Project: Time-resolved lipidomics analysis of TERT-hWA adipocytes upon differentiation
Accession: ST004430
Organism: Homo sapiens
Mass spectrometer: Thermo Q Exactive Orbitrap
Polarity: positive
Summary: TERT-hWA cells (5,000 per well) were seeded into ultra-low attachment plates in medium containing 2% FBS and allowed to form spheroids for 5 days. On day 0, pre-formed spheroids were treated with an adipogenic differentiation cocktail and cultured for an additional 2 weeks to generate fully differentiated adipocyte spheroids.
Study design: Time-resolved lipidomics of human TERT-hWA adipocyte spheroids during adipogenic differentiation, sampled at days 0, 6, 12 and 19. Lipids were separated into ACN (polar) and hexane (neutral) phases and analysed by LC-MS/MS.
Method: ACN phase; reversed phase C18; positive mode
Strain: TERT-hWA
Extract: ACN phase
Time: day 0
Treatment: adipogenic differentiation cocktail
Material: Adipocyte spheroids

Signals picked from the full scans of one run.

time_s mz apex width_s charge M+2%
202 609.341 7.8e4 13 - -
202 671.331 6.2e4 13 - -
202 677.328 4.2e4 11 - -
202 649.348 4.1e4 11 - -
202 555.397 3.8e4 24 - -
202 375.067 3.4e4 207 - -
202 273.221 3.1e4 32 - -
202 823.331 3.0e4 13 - -
202 266.139 2.7e4 37 - -
202 360.238 2.6e4 67 - -
205 529.367 1.5e5 24 - -
205 328.358 1.5e5 217 - -
205 374.303 1.2e5 11 - -
205 397.379 9.4e4 16 - -
205 432.370 6.2e4 19 - -
205 755.343 6.0e4 16 - -
205 409.293 4.9e4 13 - -
205 287.155 3.5e4 99 - -
205 326.254 2.4e4 67 - -
205 387.155 2.0e4 24 - -
208 486.346 1.4e5 11 - -
208 531.317 1.1e5 8 - -
208 418.317 5.5e4 11 - -
208 356.316 3.7e4 19 - -
208 601.472 2.6e4 27 - -
208 271.227 2.1e4 32 - -
210 341.211 1.3e5 11 - -
210 472.364 1.2e5 14 - -
210 401.269 8.9e4 11 - -
210 448.364 7.1e4 14 - -
210 290.277 5.3e4 38 - -
210 466.411 5.1e4 75 - -
210 366.264 2.4e4 43 - -
210 252.050 2.4e4 54 - -
210 296.207 2.0e4 75 - -
213 601.336 1.6e5 11 - -
213 311.256 1.3e5 75 - -
213 451.326 3.1e4 64 - -
213 280.212 2.9e4 188 - -
213 286.311 2.7e4 14 - -
213 334.186 2.5e4 35 - -
213 251.164 2.4e4 94 - -
216 422.385 1.1e5 86 1 -
216 377.327 5.6e4 120 - -
216 427.246 3.3e4 72 - -
216 644.833 3.0e4 112 - -
219 675.262 1.4e5 8 - -
219 526.315 8.9e4 11 - -
219 329.361 3.5e4 131 - -
219 292.212 2.6e4 38 - -
219 268.155 2.4e4 62 - -
219 313.236 2.2e4 32 - -
219 280.249 2.0e4 24 - -
221 333.300 1.0e5 91 - -
221 456.230 9.2e4 120 1 -
221 539.320 6.3e4 11 - -
221 411.173 4.4e4 185 - -
221 259.206 4.3e4 415 - -
221 390.249 3.2e4 156 - -
221 355.282 2.8e4 83 - -
221 389.269 2.7e4 30 - -
221 550.844 2.2e4 27 - -
224 428.338 8.7e4 13 - -
224 560.873 3.1e4 171 - -
224 422.348 2.7e4 19 - -
227 760.579 1.0e5 11 - -
229 578.349 1.3e5 11 - -
229 310.913 2.2e4 13 - -
232 716.553 1.4e5 13 - -
232 614.333 1.1e5 16 - -
232 432.799 3.0e4 21 - -
232 275.237 2.6e4 85 - -
232 583.880 2.4e4 11 - -
232 251.128 2.2e4 16 - -
232 538.800 2.1e4 11 - -
235 438.299 9.5e4 11 - -
235 340.212 2.4e4 27 - -
235 269.175 2.4e4 27 - -
237 524.375 1.0e5 11 - -
237 508.858 5.8e4 302 - -
237 510.355 5.6e4 19 - -
237 344.316 4.5e4 51 - -
237 401.411 3.1e4 69 - -
237 554.785 2.5e4 21 - -
240 419.320 1.5e5 8 - -
240 384.311 7.2e4 11 - -
240 313.274 6.4e4 131 - -
240 442.828 4.6e4 163 - -
240 357.204 3.1e4 40 - -
240 457.277 3.0e4 19 - -
240 261.222 3.0e4 163 - -
240 641.838 2.9e4 24 - -
240 299.147 2.6e4 42 - -
240 295.957 2.5e4 35 - -
240 622.773 2.3e4 35 - -
243 734.021 1.4e5 8 - -
243 425.267 1.2e5 13 - -
243 356.353 6.0e4 217 - -
243 576.845 5.1e4 251 - -
243 334.295 4.0e4 117 - -
243 482.856 3.8e4 209 - -
243 408.260 3.8e4 26 - -
243 320.280 3.5e4 24 - -
243 313.162 3.1e4 64 - -
243 338.797 2.3e4 19 - -
243 284.207 2.2e4 51 - -
245 447.249 1.4e5 16 - -
245 299.258 5.6e4 24 - -
245 676.456 4.1e4 19 - -
245 287.155 2.6e4 45 - -
248 267.121 2.9e4 43 - -
248 332.244 2.6e4 117 - -
248 260.150 2.6e4 126 - -
248 330.228 2.4e4 26 - -
248 510.816 2.3e4 32 - -
248 295.152 2.2e4 19 - -
250 301.293 3.1e4 19 - -
250 896.798 2.3e4 19 - -
253 354.337 9.5e4 24 - -
253 430.235 5.3e4 16 - -
253 422.348 3.3e4 16 - -
256 273.139 3.6e4 252 - -
258 428.374 6.5e4 19 - -
258 326.306 4.8e4 11 - -
258 302.233 3.1e4 82 - -
258 349.237 2.5e4 32 - -
261 376.319 8.4e4 24 - -
261 399.395 8.4e4 13 - -
261 504.370 6.5e4 11 - -
261 378.335 3.2e4 67 - -
261 335.256 2.6e4 48 - -
261 446.827 2.3e4 16 - -
264 358.332 8.1e4 80 - -
264 427.390 7.5e4 11 - -
264 385.379 6.0e4 16 - -
264 376.233 2.7e4 27 - -
264 294.192 2.3e4 35 - -
266 531.312 1.1e5 11 - -
266 650.442 1.1e5 11 - -
266 330.301 5.8e4 136 - -
266 372.348 2.6e4 27 - -
266 834.766 2.4e4 29 - -
266 375.845 2.2e4 24 - -
269 441.301 1.0e5 13 - -
269 604.791 3.4e4 42 - -
269 399.179 2.3e4 19 - -
269 554.786 2.2e4 27 - -
272 391.342 6.6e4 34 - -
272 462.147 4.3e4 35 - -
272 444.287 4.2e4 115 - -
272 268.155 2.9e4 37 - -
272 283.226 2.4e4 21 - -
274 1008.742 1.3e5 8 - -
274 550.388 3.0e4 16 - -
274 566.815 2.8e4 32 - -
274 251.201 2.7e4 42 - -
274 330.228 2.6e4 16 - -
274 427.246 2.5e4 50 - -
277 425.306 1.1e5 8 - -
280 964.716 1.5e5 11 1 -
280 347.316 7.4e4 13 - -
280 546.355 4.5e4 13 - -
280 635.490 3.3e4 11 - -
280 323.190 2.8e4 168 - -
282 358.854 1.3e5 536 - -
282 385.235 8.4e4 133 - -
282 486.359 4.2e4 37 - -
282 406.245 3.0e4 80 - -
282 280.249 2.6e4 16 - -
285 386.327 1.3e5 11 - -
285 536.803 3.5e4 88 - -
285 480.390 3.3e4 11 - -
285 538.801 3.1e4 42 - -
288 389.209 1.5e5 8 - -
288 592.421 1.1e5 11 3 -
288 577.745 1.0e5 11 - -
288 857.601 7.2e4 13 - -
288 325.272 7.2e4 42 - -
290 348.348 1.6e5 42 1 -
290 303.290 1.5e5 19 - -
290 363.253 1.3e5 128 - -
290 479.385 4.2e4 21 - -
293 548.394 1.6e5 13 3 -
293 390.196 1.3e5 11 - -
293 422.304 3.5e4 50 - -
293 378.213 3.3e4 19 - -
296 533.719 1.6e5 11 3 -
296 813.574 1.1e5 11 - -
296 488.375 5.0e4 50 - -
298 902.396 1.4e5 11 - -
298 306.192 3.8e4 157 - -
298 280.212 3.6e4 35 - -
298 376.233 3.6e4 40 - -
298 278.269 3.3e4 104 - -
298 571.932 3.1e4 16 - -
301 519.378 1.5e5 11 - -
301 276.217 3.5e4 120 - -
301 508.189 3.3e4 16 - -
301 328.249 3.0e4 29 - -
304 504.702 1.0e5 11 - -
